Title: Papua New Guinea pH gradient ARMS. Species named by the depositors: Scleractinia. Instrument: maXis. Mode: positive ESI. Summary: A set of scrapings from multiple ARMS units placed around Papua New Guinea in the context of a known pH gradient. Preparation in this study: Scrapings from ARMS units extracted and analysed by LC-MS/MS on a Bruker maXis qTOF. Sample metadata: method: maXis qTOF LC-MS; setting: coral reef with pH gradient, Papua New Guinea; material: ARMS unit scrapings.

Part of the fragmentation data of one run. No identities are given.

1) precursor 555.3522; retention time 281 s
peak_mz,Int. %
555.3519,100
267.1135,28
211.1001,20
467.3087,19
488.2885,18
512.2706,18
175.0729,17
487.0315,17
434.1260,16
171.0959,15
471.2448,15
182.0910,14
330.2059,14
364.1290,14
388.0864,14
504.2774,14
238.0428,14
371.7255,14

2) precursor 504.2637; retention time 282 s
peak_mz,Int. %
504.2619,100
139.0760,6
391.2450,6
218.1233,6
327.2363,6
216.1790,6
253.1361,6
297.1378,6
330.1769,5
169.0486,5
218.1909,5
378.3933,5
151.0754,5
274.0767,5
307.1488,5
326.1787,5
174.0265,5
413.2722,5

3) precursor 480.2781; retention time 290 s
peak_mz,Int. %
206.0636,100
416.1810,53
191.1770,30
139.1137,25
291.9739,24
173.0305,23
251.0857,23
358.1125,22
98.0588,21
243.2079,20
308.0324,20
229.1345,20
405.2328,20
188.0529,19
200.1987,19
201.1211,19
114.1047,18
183.1698,18

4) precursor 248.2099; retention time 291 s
peak_mz,Int. %
248.2104,100
190.1345,28
121.0963,27
143.0819,21
206.1903,20
105.9564,19
128.0614,18
176.1143,18
204.1723,18
107.0840,18
149.0643,18
135.1173,18
156.0863,18
188.1702,18
122.0991,17
150.1205,17
182.9544,17
165.1470,16

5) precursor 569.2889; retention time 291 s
peak_mz,Int. %
552.1809,100
233.1131,96
355.1809,94
269.1343,93
328.6783,93
317.0993,91
236.1462,90
267.1139,90
367.2541,90
329.1729,87
117.0528,85
220.1801,84
161.0943,83
267.0846,83
511.1414,83
419.0378,80
103.0453,77
343.0994,77

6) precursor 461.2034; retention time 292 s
peak_mz,Int. %
461.2067,100
204.0861,40
354.1587,16
417.2118,14
131.0148,12
417.2190,12
418.2106,11
187.1585,10
290.0214,10
343.1764,10
297.0967,10
266.1711,9
349.1638,9
151.1391,9
261.2201,9
249.0901,9
138.0242,9
205.0854,9

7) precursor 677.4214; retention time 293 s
peak_mz,Int. %
677.4229,100
595.3225,22
325.1372,15
100.0790,15
480.0863,14
155.1410,13
675.4026,13
271.1424,12
107.9733,11
361.1161,11
504.1546,11
612.1054,11
107.0509,11
148.0381,11
192.0720,11
299.0689,11
301.0754,11
309.1017,11

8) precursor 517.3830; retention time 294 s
peak_mz,Int. %
517.3855,100
294.1440,17
515.3828,16
367.9060,12
202.0805,11
315.1809,10
109.1032,10
265.0780,10
234.0770,10
253.1298,10
256.0226,9
314.1796,9
332.0420,9
385.1281,9
472.2866,9
487.1237,9
359.1786,9
497.2433,9

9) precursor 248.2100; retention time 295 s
peak_mz,Int. %
206.1883,100
248.2130,27
133.1007,24
207.1939,20
150.1263,20
134.1002,17
164.1405,16
119.0854,15
93.0748,8
189.1638,7
141.0657,7
213.9812,7
179.1623,7
98.0212,7
107.0906,7
148.1122,7
95.0841,7
105.0747,7

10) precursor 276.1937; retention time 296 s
peak_mz,Int. %
140.0715,100
122.0589,59
258.1858,38
276.1947,27
248.1995,25
182.1068,23
131.0877,23
215.1420,23
102.0918,20
133.0992,20
198.1402,19
144.9957,18
259.1784,18
166.0792,17
161.0891,16
145.0173,16
240.0212,16
96.0452,16

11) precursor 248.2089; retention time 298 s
peak_mz,Int. %
248.2101,100
206.1886,46
111.0506,22
203.1807,15
221.0725,14
158.0723,13
232.1869,13
170.1626,13
144.9813,12
149.0909,12
171.1193,12
175.1414,12
179.0940,12
136.0277,11
152.0530,11
161.1320,11
193.0303,11
221.0103,10

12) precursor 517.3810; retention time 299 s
peak_mz,Int. %
517.3886,100
121.1092,10
112.0855,10
447.2440,10
239.0817,9
418.1373,9
515.3765,9
335.1571,9
225.0793,9
366.0074,9
471.1411,9
268.0609,8
330.1551,8
316.9890,8
317.2583,8
189.1677,8
303.0192,8
311.1308,8

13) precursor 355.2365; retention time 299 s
peak_mz,Int. %
355.2380,100
283.1419,17
337.2281,16
338.2283,15
136.9182,14
159.0622,12
155.0840,12
286.0695,12
107.0489,11
158.9794,11
197.1023,11
235.0585,11
302.9708,11
109.0284,10
197.0800,10
277.1859,10
160.0728,9
188.0199,9

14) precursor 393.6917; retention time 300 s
peak_mz,Int. %
346.1742,100
157.1005,37
191.1024,36
196.0894,23
97.0307,22
262.9697,20
177.1303,20
178.8987,20
243.0834,20
230.8848,19
246.2056,19
322.9054,19
195.1152,19
256.9022,19
286.1488,19
316.1994,19
338.1697,19
349.1303,18

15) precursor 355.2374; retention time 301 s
peak_mz,Int. %
355.2379,100
325.1876,11
137.0627,8
353.1587,8
60.9377,8
161.1360,8
188.9161,8
309.1998,8
160.9982,8
157.0307,8
227.1223,7
340.2151,7
149.1420,7
185.0112,7
229.0228,7
277.0799,7
135.1172,7
201.0052,7

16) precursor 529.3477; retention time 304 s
peak_mz,Int. %
529.3497,100
527.3163,19
323.8754,18
463.1024,17
422.2866,15
314.1428,15
322.0799,15
264.0197,14
289.1308,14
184.0758,14
281.0161,13
376.7307,13
378.1342,13
296.1268,13
200.0752,13
321.0486,13
427.2148,13
281.0995,12

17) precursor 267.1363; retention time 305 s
peak_mz,Int. %
155.0826,100
169.1031,65
167.0844,64
154.0743,57
207.1179,56
179.0848,51
211.1125,48
183.0773,45
165.0679,44
178.0759,43
192.0901,42
191.0844,41
157.1011,39
193.0990,38
153.0679,38
156.0894,27
129.0689,25
182.0725,24

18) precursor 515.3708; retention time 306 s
peak_mz,Int. %
515.3746,100
513.3557,71
357.9916,17
316.1039,17
455.2979,16
214.9110,15
144.0531,14
277.0898,14
282.1549,14
386.0974,14
289.1680,14
181.0881,13
201.0842,13
229.1342,13
135.1194,13
178.8907,13
273.0498,13
286.1908,13

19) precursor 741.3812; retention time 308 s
peak_mz,Int. %
481.3651,100
499.3776,80
500.3824,58
482.3691,51
661.4276,18
483.3741,17
265.0020,13
679.4139,12
209.1471,11
241.1974,11
191.1711,10
119.0853,10
654.8815,10
612.3022,10
346.1247,9
463.3805,9
229.1883,9
423.3513,9

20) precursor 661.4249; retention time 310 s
peak_mz,Int. %
661.4315,100
478.0219,27
462.1692,23
239.1096,21
555.1635,21
346.1027,21
344.1548,20
394.1636,20
322.0263,20
428.2498,19
185.0410,19
244.1863,19
339.1551,19
238.9434,18
461.1985,18
610.2754,18
194.0520,17
348.1346,17

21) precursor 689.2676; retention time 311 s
peak_mz,Int. %
689.2759,100
339.1563,34
461.2241,27
147.1147,26
344.1653,23
362.1533,22
351.2581,22
386.1953,22
260.1470,21
449.6803,21
554.2775,21
222.9467,21
629.2704,21
389.2487,20
325.1302,20
385.2104,20
554.1885,19
380.1454,19

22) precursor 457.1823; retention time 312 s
peak_mz,Int. %
457.1824,100
351.1227,34
352.1259,27
255.1796,14
384.1510,14
134.1128,13
164.0938,13
333.1383,13
221.0845,12
374.8635,12
439.1750,12
267.1723,12
356.2317,12
442.1579,12
191.0943,11
203.1809,11
253.0034,11
392.2025,11

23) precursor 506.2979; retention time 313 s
peak_mz,Int. %
148.1124,100
147.1137,23
149.1327,22
121.0977,21
243.2168,20
135.1147,20
201.1575,18
171.1181,18
203.1765,16
215.1823,14
219.2210,14
163.1461,13
100.0829,13
133.1107,13
179.1862,12
214.1675,12
119.0853,12
150.1205,12

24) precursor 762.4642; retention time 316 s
peak_mz,Int. %
196.1335,100
197.1375,23
762.4681,23
746.4509,22
521.1879,16
745.4354,16
409.1603,13
255.1638,13
361.1432,13
477.6611,13
310.2052,12
524.9384,12
718.4841,12
743.3298,12
259.1659,12
133.0961,11
220.9160,11
340.1933,11

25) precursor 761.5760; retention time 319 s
peak_mz,Int. %
635.5016,100
196.1324,97
636.5124,43
671.5214,39
291.1990,36
149.1302,34
653.5132,29
339.2901,28
137.1327,27
219.1359,27
321.2866,27
299.1987,27
333.2451,26
599.4938,26
617.4976,26
274.1874,26
335.2250,25
500.4087,25

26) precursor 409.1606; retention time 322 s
peak_mz,Int. %
349.1416,100
377.1322,87
378.1459,29
201.1633,29
350.1401,24
315.1950,22
222.0532,20
289.1275,18
173.1011,17
235.1471,17
289.7234,17
345.2148,17
148.0600,17
135.0779,17
137.0348,17
234.9884,17
274.9672,17
301.8600,16

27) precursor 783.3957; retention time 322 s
peak_mz,Int. %
523.3770,100
524.3824,61
541.3878,44
542.3846,24
525.3959,23
312.1596,23
586.1339,22
458.0924,22
409.1785,21
431.2286,21
169.0923,21
267.1626,21
185.0404,20
265.9928,20
424.3545,20
289.1749,19
299.1346,19
541.2778,19

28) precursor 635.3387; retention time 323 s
peak_mz,Int. %
635.3422,100
167.1080,19
365.1021,18
251.1548,15
366.1066,12
470.2346,9
233.1979,9
601.0235,8
235.2019,8
317.1663,8
529.1458,7
171.0803,7
359.1071,7
633.3456,7
422.4091,7
625.8303,7
192.0859,7
210.1471,7

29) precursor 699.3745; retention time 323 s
peak_mz,Int. %
135.1156,100
175.1475,77
193.1578,57
133.0980,40
439.3512,39
189.1636,38
155.1053,32
209.1501,30
261.0272,30
269.2190,29
333.0582,29
176.1504,29
297.1105,28
179.1087,26
427.0699,26
147.1267,24
218.1646,24
321.0573,24

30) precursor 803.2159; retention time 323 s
peak_mz,Int. %
423.0851,100
425.0843,75
424.0911,40
407.0728,33
519.1133,32
467.0965,30
555.1365,28
520.1079,28
387.1136,25
231.0905,23
465.1016,23
321.1804,22
466.0988,22
557.1412,21
231.0542,19
201.0588,18
423.9485,18
663.1069,18
